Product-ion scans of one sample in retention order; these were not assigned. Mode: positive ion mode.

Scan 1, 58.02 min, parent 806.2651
Large (above 50% of base peak):
749.573,759.143
Small (below 15%):
183.997,237.019,238.005,239.013,240.022,625.586,667.609,748.708,759.815

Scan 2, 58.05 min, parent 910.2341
Large (above 50% of base peak):
285.009,355.069,357.067
Medium (15-50%):
149.045,223.063,225.043,281.051,286.009,287.006,299.061,341.017,343.015,356.070,359.028,360.029,361.026
Small (below 15%):
283.019,301.060

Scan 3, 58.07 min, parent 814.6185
Large (above 50% of base peak):
184.019
Medium (15-50%):
184.981
Small (below 15%):
185.979,673.530,755.593,771.549

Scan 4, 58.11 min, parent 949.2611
Large (above 50% of base peak):
889.814,930.948,931.742
Medium (15-50%):
649.508,665.418,783.864,819.668,867.870,885.883,890.645,903.903,913.841,932.713
Small (below 15%):
295.314,363.359,773.645,852.923,869.047

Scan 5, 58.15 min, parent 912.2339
Large (above 50% of base peak):
355.070,356.070,357.068
Medium (15-50%):
184.073,223.063,281.051,285.009,286.009,287.006,299.062,300.063,301.058,341.019,343.015,358.068,359.032,360.029,361.025

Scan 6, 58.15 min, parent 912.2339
Large (above 50% of base peak):
282.999,343.003,357.098,371.070,372.184,373.087,374.162,431.137,446.208,447.110,448.112,449.116
Medium (15-50%):
281.078,341.075,342.005,355.027,356.111,445.191

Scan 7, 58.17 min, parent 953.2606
Large (above 50% of base peak):
300.085,371.099,429.243,553.437,791.687,794.833,868.415,893.211,936.006
Medium (15-50%):
319.172,518.336,539.566,592.517,643.469,699.875,782.785,841.587,909.141

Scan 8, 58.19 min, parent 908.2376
Large (above 50% of base peak):
355.070
Medium (15-50%):
281.051,285.010,299.062,341.018,359.028
Small (below 15%):
149.045,167.056,223.064,225.043,266.999,297.084,324.983,371.099,415.037,429.088

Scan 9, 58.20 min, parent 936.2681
Large (above 50% of base peak):
281.114,355.082,371.183,429.134,445.149
Medium (15-50%):
267.086,341.057,417.028,503.139,519.051,876.728,877.616,917.816
Small (below 15%):
491.286,796.687,841.832,858.543,918.981

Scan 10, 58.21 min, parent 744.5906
Large (above 50% of base peak):
184.012
Medium (15-50%):
603.577
Small (below 15%):
480.477,504.399

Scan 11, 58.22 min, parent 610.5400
Large (above 50% of base peak):
355.070
Medium (15-50%):
149.045,221.084,239.094,281.051,285.009,299.062
Small (below 15%):
167.055,225.043,266.999,283.263,311.294,337.273,344.976,356.071,400.984,415.037,418.995

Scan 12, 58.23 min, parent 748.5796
Large (above 50% of base peak):
607.606
Medium (15-50%):
184.003
Small (below 15%):
184.865,364.244,385.272,605.616,606.645,608.259,624.591,730.582

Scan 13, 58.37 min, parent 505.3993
Large (above 50% of base peak):
487.596
Medium (15-50%):
281.056,283.094,417.227,445.363,447.335,459.396,460.411,488.435
Small (below 15%):
162.998,282.053,343.047,423.305,442.376,455.502,461.349,469.520,496.816

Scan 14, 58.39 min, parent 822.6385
Large (above 50% of base peak):
184.014,681.632
Small (below 15%):
185.084,680.839,682.300,740.595,762.612,763.633,804.716

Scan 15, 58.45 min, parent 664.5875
Large (above 50% of base peak):
608.442
Small (below 15%):
551.361,552.382,607.561,609.427,629.685

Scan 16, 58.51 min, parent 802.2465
Large (above 50% of base peak):
184.073
Small (below 15%):
120.966,125.000,164.008,185.077,186.078

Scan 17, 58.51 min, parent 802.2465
Large (above 50% of base peak):
758.606,759.556
Medium (15-50%):
183.989
Small (below 15%):
184.984,385.236,414.305,415.301,418.304,660.592,661.573,677.579,678.640,679.591,742.623,743.604,757.707,783.707,784.633

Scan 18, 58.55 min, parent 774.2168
Large (above 50% of base peak):
237.063
Medium (15-50%):
184.021,355.064,371.096,632.628,731.551
Small (below 15%):
207.031,266.955,311.103,385.110,390.345,429.086,459.121,503.053,631.769,633.629,650.708,651.654

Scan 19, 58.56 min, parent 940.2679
Large (above 50% of base peak):
357.011,373.196,447.161,522.100,853.641,882.047,922.858
Medium (15-50%):
252.013,324.921,344.208,354.985,448.117,504.267,703.618,805.168,846.988,866.557,921.856

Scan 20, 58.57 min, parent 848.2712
Large (above 50% of base peak):
355.068,371.105,445.114
Medium (15-50%):
266.999,281.046,341.000,429.095,519.192,788.521
Small (below 15%):
184.007,297.059,503.108,593.283,706.670,707.694,789.602,829.876,830.839

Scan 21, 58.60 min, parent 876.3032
Large (above 50% of base peak):
355.047,371.040,815.739,816.701,817.584,858.723
Medium (15-50%):
184.058,429.170,445.070,503.179,577.487,578.413,756.826,791.638,812.873,818.811,830.836,857.850

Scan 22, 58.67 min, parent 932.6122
Large (above 50% of base peak):
627.693
Medium (15-50%):
869.688,872.560,914.740
Small (below 15%):
589.208,714.578,762.359,764.577,770.714,796.492,837.643,841.839,851.834,855.669,870.859,873.766,876.212,887.873

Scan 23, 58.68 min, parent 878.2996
Large (above 50% of base peak):
796.701,815.786,818.654,819.618,860.673
Medium (15-50%):
341.089,355.136,357.015,371.096,373.045,447.202,577.419,742.658,791.576,814.891,817.587,832.889,859.746

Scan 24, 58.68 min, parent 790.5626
Large (above 50% of base peak):
184.073
Medium (15-50%):
649.516
Small (below 15%):
120.966,125.000,164.008,167.980,185.077,186.078,341.305,385.273,441.237,506.261,605.550,627.531,747.493

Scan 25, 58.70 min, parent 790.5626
Large (above 50% of base peak):
605.574
Medium (15-50%):
406.268,649.548,747.536,790.562
Small (below 15%):
183.984,385.274,506.253,731.589,745.831,746.652,772.648

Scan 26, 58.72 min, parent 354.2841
Large (above 50% of base peak):
103.086,175.033
Medium (15-50%):
337.224
Small (below 15%):
266.955,309.276,336.359

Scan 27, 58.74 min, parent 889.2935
Large (above 50% of base peak):
184.031,807.721,829.607,870.751,871.679
Medium (15-50%):
705.565,801.644,802.647,825.887,828.646,830.719,845.613,872.435
Small (below 15%):
704.614,742.719,743.733,826.905,844.016

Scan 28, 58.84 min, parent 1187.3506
Large (above 50% of base peak):
914.025,959.669,1038.821
Medium (15-50%):
283.261,578.226,733.367,748.598,776.951,783.502,833.750,1021.406,1026.914,1107.507,1112.064,1112.970,1154.889,1169.493,1187.350

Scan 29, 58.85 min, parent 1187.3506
Large (above 50% of base peak):
959.660
Medium (15-50%):
341.068,742.945,970.901,1114.042,1126.935,1169.013,1170.208
Small (below 15%):
715.942,762.612,813.864,833.872,869.865,917.801,938.537,1037.761,1040.871,1060.306

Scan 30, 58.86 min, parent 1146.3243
Large (above 50% of base peak):
1112.375
Medium (15-50%):
355.107,356.092,429.127,430.211,1111.753
Small (below 15%):
281.066,281.971,341.144,342.115,371.156,445.180,446.144,503.134,504.118,577.070,1096.404,1110.825

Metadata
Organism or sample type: Mus musculus
Instrument: LTQ Orbitrap Velos Pro
Material: lung
Time: 1 days
Method: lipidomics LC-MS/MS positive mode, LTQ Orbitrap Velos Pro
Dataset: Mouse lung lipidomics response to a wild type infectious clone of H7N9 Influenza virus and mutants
